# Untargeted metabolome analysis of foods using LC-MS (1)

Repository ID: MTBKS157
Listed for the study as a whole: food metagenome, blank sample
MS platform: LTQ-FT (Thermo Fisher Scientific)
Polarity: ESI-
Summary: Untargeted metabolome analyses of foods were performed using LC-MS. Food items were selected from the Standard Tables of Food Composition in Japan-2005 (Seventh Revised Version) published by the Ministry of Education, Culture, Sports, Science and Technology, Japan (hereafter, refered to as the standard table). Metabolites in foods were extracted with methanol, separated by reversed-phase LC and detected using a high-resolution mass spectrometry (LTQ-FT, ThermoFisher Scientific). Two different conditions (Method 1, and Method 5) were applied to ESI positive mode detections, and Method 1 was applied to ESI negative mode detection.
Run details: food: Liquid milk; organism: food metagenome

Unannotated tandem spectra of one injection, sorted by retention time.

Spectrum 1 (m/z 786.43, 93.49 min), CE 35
299.9656:1 301.2715:1 410.1506:2 426.2253:2 440.1844:2 441.5262:3 454.2448:16 455.3676:23 456.3004:100 519.7354:3 584.8072:3 671.5048:3 700.5030:3 718.5026:2 721.4592:3 729.7828:1 742.4623:9 748.4722:15 749.8301:24 750.6708:12 751.5081:1 755.5414:1 769.1932:2

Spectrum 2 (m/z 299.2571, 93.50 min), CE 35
100.9096:1 114.8847:2 136.9808:2 143.0691:2 149.0648:2 167.1207:2 185.1871:5 186.0054:2 199.0265:7 202.0758:2 205.0895:1 211.0235:2 214.9938:4 225.2293:8 227.7954:2 237.2239:9 240.1142:2 254.2324:3 255.2255:34 257.2654:5 261.8621:16 263.2905:15 264.0080:10 272.0489:1 281.2950:100 282.0884:7 283.0419:22 284.2895:4

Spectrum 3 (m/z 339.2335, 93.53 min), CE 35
132.9395:1 162.2039:2 169.9629:4 171.0293:2 182.9736:51 184.0429:13 197.0576:3 198.1503:3 209.1823:1 224.9407:3 238.9438:1 244.9171:1 252.8533:1 265.3094:2 267.2720:2 271.2796:9 275.2738:5 284.7225:3 294.0026:2 295.2958:8 296.1643:2 302.9809:2 307.3713:2 319.2822:1 321.2706:100 323.0969:19 323.7595:5 335.0975:1

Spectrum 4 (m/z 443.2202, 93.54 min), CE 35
145.0968:3 173.0764:4 187.0258:2 205.1263:2 226.9881:7 293.1975:5 313.3795:4 331.1579:6 339.2552:5 349.0545:2 353.2223:39 355.1835:7 356.0519:3 363.4314:2 369.2458:2 371.1157:13 387.4013:100 388.4129:6 395.7560:1 397.2935:4 398.6557:7 399.4266:18 400.6602:2 411.4261:2 419.7090:2 423.4544:2 424.5022:22 425.4449:19

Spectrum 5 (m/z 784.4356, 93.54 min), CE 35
327.0182:1 454.2593:100 499.8614:3 700.2308:3 737.3738:2 740.0906:2 748.5768:20 766.3544:5

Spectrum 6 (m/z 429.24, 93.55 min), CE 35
156.9749:5 162.0628:5 211.0525:9 244.9420:5 248.1400:10 255.2745:15 296.9934:7 335.0704:7 341.3361:92 343.2457:11 345.3266:6 350.1211:5 351.2606:11 355.6600:27 357.3929:23 361.1349:6 367.4192:16 369.0801:19 373.3331:9 383.3263:24 384.2303:6 385.0801:30 385.9661:9 399.4576:6 400.4074:9 409.1056:21 411.0312:100 413.2208:16

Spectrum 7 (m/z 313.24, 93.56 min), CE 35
127.1719:3 139.1048:2 151.1379:2 171.0988:1 183.9848:2 184.9863:9 186.1675:2 200.2293:2 208.7948:2 211.2420:3 232.9862:2 241.1047:2 245.1169:3 249.3032:11 251.2760:40 253.2529:11 267.2565:12 269.1914:30 271.0798:2 271.9565:3 273.7551:2 275.0359:2 277.1615:3 285.2248:1 286.0630:2 295.2951:100 297.2158:6 299.0627:3

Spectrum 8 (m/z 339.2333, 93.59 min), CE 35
128.9826:1 129.8955:2 170.0553:6 183.0457:44 184.0291:4 192.8972:1 196.9648:4 198.1428:8 225.1183:2 239.0000:2 248.9905:1 267.2802:1 271.1926:17 282.1747:2 284.1637:2 285.0125:2 295.2749:5 301.0619:1 303.1972:1 311.0914:5 321.2287:100 322.0002:3 323.2745:19

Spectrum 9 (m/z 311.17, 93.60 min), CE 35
169.9940:2 183.0278:100 183.9581:14 197.0177:12 198.0983:3 211.1375:3 213.2209:1 225.1550:2 226.0963:3 239.2667:3 240.0966:1 243.2075:2 248.2390:2 249.2601:21 253.3121:2 255.2728:1 267.3281:10 293.1666:29

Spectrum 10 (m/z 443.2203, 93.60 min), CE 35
176.9331:4 187.0400:4 193.1699:4 259.2042:4 269.3065:11 271.3124:4 277.3195:5 283.2541:5 313.2764:13 323.0872:5 329.3255:7 335.3254:10 337.3763:11 339.3518:4 353.4094:19 369.2443:4 370.2862:9 379.0885:9 381.4416:5 385.4560:19 387.3303:100 388.3776:34 398.1490:4 399.4300:6 407.1513:24 414.8177:7 425.2468:29 426.2544:16

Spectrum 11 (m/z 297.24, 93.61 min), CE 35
93.0126:2 115.0029:1 138.8181:1 153.1483:2 181.1894:2 182.9915:64 184.0152:16 197.1308:3 197.9490:6 199.1544:1 203.1924:1 211.1964:2 213.1375:5 223.0632:2 225.1635:11 233.1193:2 237.1400:2 239.1861:4 241.1544:2 249.2253:3 253.2679:100 255.0628:3 259.1348:2 259.8860:2 261.8418:13 279.2402:61 281.1483:6 297.2428:12

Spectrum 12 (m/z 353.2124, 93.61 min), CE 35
122.9040:1 156.8600:1 183.1397:2 195.2070:1 199.1718:1 219.1595:1 241.3066:3 259.1830:10 281.1135:1 284.8125:2 307.0790:3 309.2112:2 310.9746:2 317.1088:5 325.3584:1 335.3419:100 336.3393:3 337.3065:24

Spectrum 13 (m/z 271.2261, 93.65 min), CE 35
142.9076:2 163.1423:3 181.1198:1 186.8391:4 190.1364:2 209.1009:8 211.1744:3 212.9600:2 214.9209:3 225.2231:49 227.0836:24 227.8744:2 235.2671:20 239.0595:4 241.9041:3 243.0983:3 251.1581:7 253.2802:100 255.1300:16

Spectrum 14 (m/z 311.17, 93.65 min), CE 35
182.9363:100 183.9613:12 184.9591:2 197.0569:8 198.0711:4 199.1498:2 225.1985:2 226.0163:1 239.0530:1 241.1423:1 247.0840:5 248.7368:3 253.2574:3 254.1802:1 267.2954:10 275.1144:1 282.1867:1 293.2542:22 294.1422:2

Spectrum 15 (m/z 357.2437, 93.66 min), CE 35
173.0174:1 185.1483:1 187.0587:5 201.0297:6 215.1351:6 227.1586:2 229.1414:6 243.1358:7 257.2459:3 269.2914:2 273.3350:2 283.3564:2 285.2491:4 297.3685:4 299.2752:7 311.1882:2 313.1941:3 317.2285:2 339.2245:100 340.2020:1 341.3443:28 342.1560:1

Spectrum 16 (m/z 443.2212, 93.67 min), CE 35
151.0869:5 178.9580:4 183.0643:4 221.1849:5 227.0074:3 235.2733:7 267.1925:3 277.2095:5 293.0376:3 313.3373:6 337.2988:5 343.2479:4 347.3157:3 353.2818:9 355.3610:2 374.8080:3 387.4092:100 388.4548:15 389.3737:11 397.0664:17 399.1517:14 400.0357:6 406.2682:4 407.1313:11 408.3441:12 424.2662:26 425.2705:25 427.3432:6

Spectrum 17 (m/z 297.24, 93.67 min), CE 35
95.0240:2 127.0883:1 139.1410:1 156.9521:2 162.8552:1 170.0522:2 181.0861:4 183.0604:84 184.0250:14 194.9412:4 196.7634:5 197.8795:9 212.1423:1 217.0703:4 225.2148:24 229.2336:2 239.2728:3 240.2184:1 242.0841:2 251.0280:2 252.1539:2 260.1246:8 261.9872:20 268.0699:3 268.9588:3 279.2732:100 280.0789:3 281.1165:3

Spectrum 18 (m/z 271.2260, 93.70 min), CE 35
128.9522:2 143.0618:3 151.0285:4 171.2148:4 197.0120:2 200.8962:2 209.0806:9 211.0349:7 212.8123:2 227.0776:23 235.1903:15 241.2208:2 242.8326:3 244.1508:3 253.1395:100 253.9676:2 255.2391:11 256.0421:2 257.1158:2

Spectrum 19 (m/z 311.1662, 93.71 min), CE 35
118.9843:2 182.9626:100 184.0072:15 197.0744:10 198.0954:4 211.2460:1 212.0811:4 217.1624:1 225.1178:7 226.0310:1 239.1313:4 240.2384:3 247.1903:7 249.3106:18 253.1062:3 267.2762:10 269.0717:1 274.8593:1 284.2037:1 293.1998:34 294.0549:1

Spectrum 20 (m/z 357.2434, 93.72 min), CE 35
169.0870:2 171.0622:4 173.1083:2 185.1676:2 187.1037:2 189.1657:1 201.1264:6 213.2606:2 215.2147:3 229.0053:2 231.2491:2 241.3048:1 243.2296:6 257.1844:6 263.2782:6 273.2552:2 283.1375:4 285.1661:5 299.1470:3 313.3758:3 321.2755:7 322.1263:2 323.3362:6 325.4050:1 339.2253:100 340.3500:2 341.3053:22

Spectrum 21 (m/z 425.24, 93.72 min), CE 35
156.9169:7 179.0943:5 236.8549:5 251.2818:5 267.2391:6 311.3790:4 327.3239:5 335.3737:23 338.3117:6 339.3336:12 344.9349:7 350.2951:8 353.3744:43 363.2623:20 365.4344:47 368.3008:22 369.0084:10 381.4625:67 382.1706:17 384.1318:7 387.4301:5 389.2765:25 397.3319:10 398.1238:7 405.4438:4 406.8675:100

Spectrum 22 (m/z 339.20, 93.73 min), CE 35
170.0536:2 183.1070:67 184.0854:8 197.0145:5 210.9618:2 227.1577:1 252.8991:3 256.9624:1 271.2895:15 273.1852:1 275.3405:3 279.1478:1 285.0093:7 293.0871:2 295.2524:9 297.3355:1 302.0592:1 311.2227:1 319.2044:1 321.3799:100 323.2331:21

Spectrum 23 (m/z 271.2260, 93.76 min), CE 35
84.9041:1 92.9717:5 95.1165:3 96.9786:2 123.0286:1 161.1148:2 167.0484:3 176.8425:4 182.9290:3 187.0971:2 191.0430:1 211.1644:3 213.1033:5 215.2043:5 227.1317:31 229.1737:5 235.2314:11 237.2187:3 239.1059:3 243.0880:1 244.0495:1 251.2023:4 253.2238:100 254.0530:2 255.2767:12 269.2921:3

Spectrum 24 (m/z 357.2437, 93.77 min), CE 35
171.1552:1 184.9758:1 199.0471:1 201.0665:4 213.1267:2 215.1378:3 217.1837:2 229.1491:6 231.2944:3 241.0749:3 243.2505:7 245.1612:2 257.2639:5 259.2133:2 261.9136:1 269.2371:2 271.1880:5 273.2882:2 285.2537:4 297.2222:4 299.2552:5 313.2227:2 321.2181:1 323.3260:9 339.2773:100 340.4015:2 341.2914:25

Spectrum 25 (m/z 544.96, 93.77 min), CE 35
187.1385:4 201.9015:1 277.9186:14 324.9533:2 331.1359:3 337.2778:5 341.2293:4 348.0516:2 359.1342:4 425.1182:6 441.4355:2 448.3378:3 456.8817:3 462.3955:3 469.4383:7 470.3382:2 476.8395:7 480.9986:100 489.1863:3 498.1191:8 499.0746:5 500.2382:7 507.8896:2 525.5619:9 526.3790:13 527.5534:11

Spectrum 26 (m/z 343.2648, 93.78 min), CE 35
184.9542:1 241.2465:3 253.7338:1 257.2401:3 258.9929:1 293.3636:1 299.2320:5 303.3728:2 307.0767:2 311.3359:9 316.2122:2 325.2700:100 326.0853:5 327.3363:2

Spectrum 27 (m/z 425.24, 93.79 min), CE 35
143.8238:13 171.0067:3 203.2082:17 227.0485:4 229.1469:5 233.9759:4 251.1318:14 281.1408:5 295.2380:7 317.1151:3 325.2618:6 331.0735:15 335.3035:7 346.1371:10 351.1961:13 353.2729:54 362.3019:15 363.3966:40 364.4214:5 379.0490:11 384.1617:12 388.4725:12 389.4466:22 398.3576:7 407.1709:100 408.1378:31 409.7733:8

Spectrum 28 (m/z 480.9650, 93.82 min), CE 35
168.8466:24 219.1573:15 231.0460:8 255.2914:7 257.0714:6 273.1943:4 281.0278:100 282.1488:2 290.2418:2 309.3833:3 321.3198:3 327.3727:2 331.0294:53 331.9333:7 339.2727:5 401.0946:9 408.2133:4 413.0933:2 423.0646:2 434.6702:3 435.5210:2 436.1949:4 439.7383:2 445.4642:4 447.4288:3 448.3978:5 462.4186:17 463.4570:23

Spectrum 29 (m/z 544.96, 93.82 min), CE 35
283.1698:2 327.1031:2 400.9797:1 403.0193:2 414.0969:3 415.2654:3 427.3823:2 439.5203:5 453.5411:6 481.0881:100 491.3724:4 499.1678:7 500.4562:3 503.4354:2 510.2303:7 514.7969:5 526.2344:16 527.5536:3

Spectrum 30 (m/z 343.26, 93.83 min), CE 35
124.9306:2 143.1121:2 178.8472:1 287.2855:2 299.3416:8 301.2284:3 305.2820:2 307.3120:5 311.3440:7 324.3054:3 325.3365:100 326.3036:1 327.3364:7

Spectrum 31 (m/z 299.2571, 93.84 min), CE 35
88.9274:6 143.1884:5 167.0482:4 169.0845:5 170.9049:3 182.9523:2 184.8576:11 197.8488:2 205.0921:5 209.0778:2 219.2465:2 221.1775:13 230.8232:2 237.0805:5 239.1996:2 240.8750:2 253.1733:40 254.0475:2 255.2930:35 256.0888:2 257.2628:11 262.0067:11 263.0942:19 263.9199:20 281.2771:100 282.3052:7 283.1442:15 284.1426:6

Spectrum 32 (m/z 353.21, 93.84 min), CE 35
183.1112:2 249.1916:2 259.2852:10 283.3424:1 295.1323:2 309.1475:4 311.2929:5 315.2250:1 315.8837:1 317.1176:1 335.2920:100 336.4113:2 337.3282:25

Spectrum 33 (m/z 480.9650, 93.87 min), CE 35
169.0067:35 214.9357:2 219.0777:26 228.9053:2 230.8973:6 255.2314:13 269.0189:4 281.0767:100 282.0120:7 310.0822:3 311.0522:3 324.8868:2 331.0501:52 332.1614:4 335.1438:2 362.0891:2 404.0948:4 406.7020:2 423.7315:2 434.4446:4 435.4312:3 437.3934:7 442.6855:6 445.4063:6 449.4575:9 461.2302:5 462.3704:14 463.2164:18

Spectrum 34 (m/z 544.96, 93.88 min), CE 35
215.0878:6 277.0353:9 291.0323:5 298.3311:2 311.7267:3 383.0983:3 397.2628:3 417.3090:3 430.6621:7 442.1930:4 456.1610:8 459.2712:5 465.4796:2 481.1205:100 487.3705:7 492.1954:5 498.3295:8 499.5618:2 500.3560:9 501.2198:9 503.3806:8 506.4113:4 509.3412:19 517.2930:7 525.2269:2 526.9246:20 527.9473:3 542.6988:3

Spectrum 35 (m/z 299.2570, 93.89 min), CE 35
122.9758:8 132.0297:22 155.0734:23 183.0782:12 185.1664:45 185.9905:17 193.0734:12 199.1764:42 204.9230:15 211.0421:10 213.1904:16 226.9705:37 229.1780:33 230.8707:8 234.2469:52 234.8724:16 237.2540:41 239.0786:20 254.1131:17 255.3148:93 262.0467:94 263.0123:53 263.9846:80 266.9863:25 271.1716:53 280.7209:93 282.1974:8 283.2009:100

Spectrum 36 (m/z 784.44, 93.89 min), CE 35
279.1703:1 283.1347:3 369.0405:2 380.2404:1 399.1791:2 437.1639:4 439.4116:1 452.4962:1 454.2597:100 512.9665:4 675.8081:1 695.9547:6 738.2077:10 739.9855:2 748.5607:9 755.9099:6 765.8163:5 766.6194:5

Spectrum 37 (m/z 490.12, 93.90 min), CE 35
238.8039:1 281.0559:2 446.8512:1 452.5404:6 454.2666:100 455.4154:1 456.3105:2 460.9825:2 471.9682:3 472.9887:3

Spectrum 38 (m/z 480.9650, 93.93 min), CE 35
168.9054:49 180.9128:3 185.1232:4 219.0224:33 220.0433:2 230.9544:6 233.0978:4 259.1093:3 280.9883:100 331.0582:87 336.2558:6 367.2156:3 369.3453:4 396.3641:4 407.1181:7 412.6637:7 416.9167:3 421.3426:4 435.2533:4 435.8654:2 437.0836:4 442.0892:3 445.5276:3 446.5215:4 449.2458:3 462.2100:6 463.4058:34 464.5447:6

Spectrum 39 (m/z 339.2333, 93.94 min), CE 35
156.0821:1 169.9165:3 182.9857:46 184.0185:6 184.9788:1 191.0931:1 197.0698:6 197.9728:2 211.2136:1 239.0833:3 260.8053:3 271.1525:8 275.2101:3 281.3062:3 293.1483:3 295.2483:6 303.1433:1 321.2282:100 321.8688:4 323.3498:15

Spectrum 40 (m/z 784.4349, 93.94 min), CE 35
422.2943:4 439.3758:6 452.3589:1 454.2371:100 456.2852:2 519.5007:2 534.5123:2 563.6785:1 703.1837:1 720.2553:2 748.5325:19 765.9261:2 767.2657:3

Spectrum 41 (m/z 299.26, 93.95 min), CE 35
95.0130:5 145.1837:3 150.9968:1 184.9716:10 186.7930:1 211.0808:5 215.2194:2 227.2847:7 237.2245:16 241.2327:3 253.1338:24 254.2006:11 255.2597:32 256.2359:1 257.2090:1 261.9402:23 263.1673:23 263.8945:11 268.0748:1 281.3335:100 282.1548:7 283.2094:19

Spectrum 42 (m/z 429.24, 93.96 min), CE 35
146.8706:7 179.0423:7 186.8875:14 196.9558:9 215.2330:11 281.1743:18 323.7485:9 327.3231:13 333.0290:12 339.3290:69 343.1592:13 357.3287:35 359.2373:7 366.9487:9 369.0581:23 383.7549:36 385.8523:28 387.1945:10 391.7273:8 393.1841:37 393.9536:17 402.6537:15 409.4123:9 410.8192:100 411.4206:72 412.3156:9 413.3547:39 414.1545:9

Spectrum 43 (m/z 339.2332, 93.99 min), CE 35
155.9604:3 168.9701:2 169.9997:4 171.1190:2 183.0301:50 183.9903:8 185.0181:2 197.1276:6 198.2294:5 211.0752:4 222.2199:2 225.0040:6 235.1785:2 238.9709:5 240.2787:2 245.1660:2 253.2682:2 267.7032:2 271.2379:12 281.1466:2 293.2889:5 294.8065:3 297.1500:3 311.2531:10 321.2351:100 321.9495:4 323.2639:34 324.0992:2

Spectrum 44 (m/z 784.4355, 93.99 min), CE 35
337.3879:1 439.2322:4 454.3448:100 474.4230:3 588.3184:3 626.3931:2 740.6396:1 748.4183:6 749.1071:1 766.0527:2 767.3098:3

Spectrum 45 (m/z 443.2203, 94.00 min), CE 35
141.1123:6 151.0769:10 157.8960:7 237.1030:6 259.1920:12 276.8004:11 281.2497:16 283.1148:12 293.1420:9 299.1224:6 311.2321:6 335.2311:13 347.4220:5 353.3059:50 354.3905:11 355.3463:29 383.3147:9 389.1346:36 398.2901:8 399.1979:19 405.1647:17 406.9385:39 407.6973:9 412.4936:6 415.2214:7 417.1988:7 425.1770:100 426.3655:6

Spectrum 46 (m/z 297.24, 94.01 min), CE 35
99.0969:1 182.9646:63 184.0498:16 195.0447:2 197.1229:9 198.1247:5 209.2050:2 212.1401:4 225.1808:8 226.2834:1 233.0866:4 240.2523:5 251.2610:3 253.2476:100 254.0501:2 256.1824:1 261.8861:12 279.2036:49 281.0465:1 282.0355:2

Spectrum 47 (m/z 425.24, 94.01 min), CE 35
132.9876:6 196.9699:8 267.0976:5 278.9613:9 311.3810:6 325.0270:13 343.1132:6 349.2162:16 353.0537:53 357.1326:24 361.3865:7 365.0583:24 367.3617:43 369.3222:19 377.3800:7 379.3432:5 396.9316:8 404.8697:10 406.8150:60 407.4630:100

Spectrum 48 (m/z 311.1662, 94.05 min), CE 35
162.8039:1 169.0764:20 169.9355:8 182.9498:100 183.9898:22 185.1150:1 197.0825:10 198.1259:6 212.0998:2 226.0836:4 239.1672:2 240.0421:1 247.3014:8 249.2777:20 265.1950:3 267.1024:9 274.9813:1 293.2302:66 295.2152:1

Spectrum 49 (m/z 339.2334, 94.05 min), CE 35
154.9606:1 169.9592:4 182.9688:73 184.0065:9 197.0863:6 198.0521:2 210.9042:2 212.2562:1 213.1862:2 219.1948:1 225.0803:7 226.1653:2 239.1192:7 254.9188:2 259.3059:1 267.2509:2 271.2206:6 295.2200:13 296.9646:1 319.2994:3 321.2551:100 321.9966:1 323.3694:17 324.1929:1

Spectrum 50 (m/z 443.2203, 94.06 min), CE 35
153.0431:4 161.1492:5 175.8468:4 179.1189:9 180.9882:4 193.1319:7 257.1261:5 271.2061:3 292.9310:7 295.1894:8 311.1622:8 335.3604:9 337.3420:13 339.0010:8 353.2524:15 356.3488:5 369.2222:6 373.3429:3 387.3583:100 388.2922:9 398.7909:15 399.4283:11 407.3756:7 409.2922:5 411.1360:7 424.1306:4 425.2259:45 428.7210:13

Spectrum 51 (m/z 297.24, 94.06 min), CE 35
170.0857:3 183.0592:57 184.0394:10 195.0932:2 197.1285:8 198.0722:6 209.1951:2 211.0959:1 212.0114:3 213.1792:2 233.2075:4 237.2843:4 239.2943:1 240.1205:2 248.9314:3 251.2563:3 253.2940:100 259.7664:2 261.8496:9 279.2751:54 282.9911:2
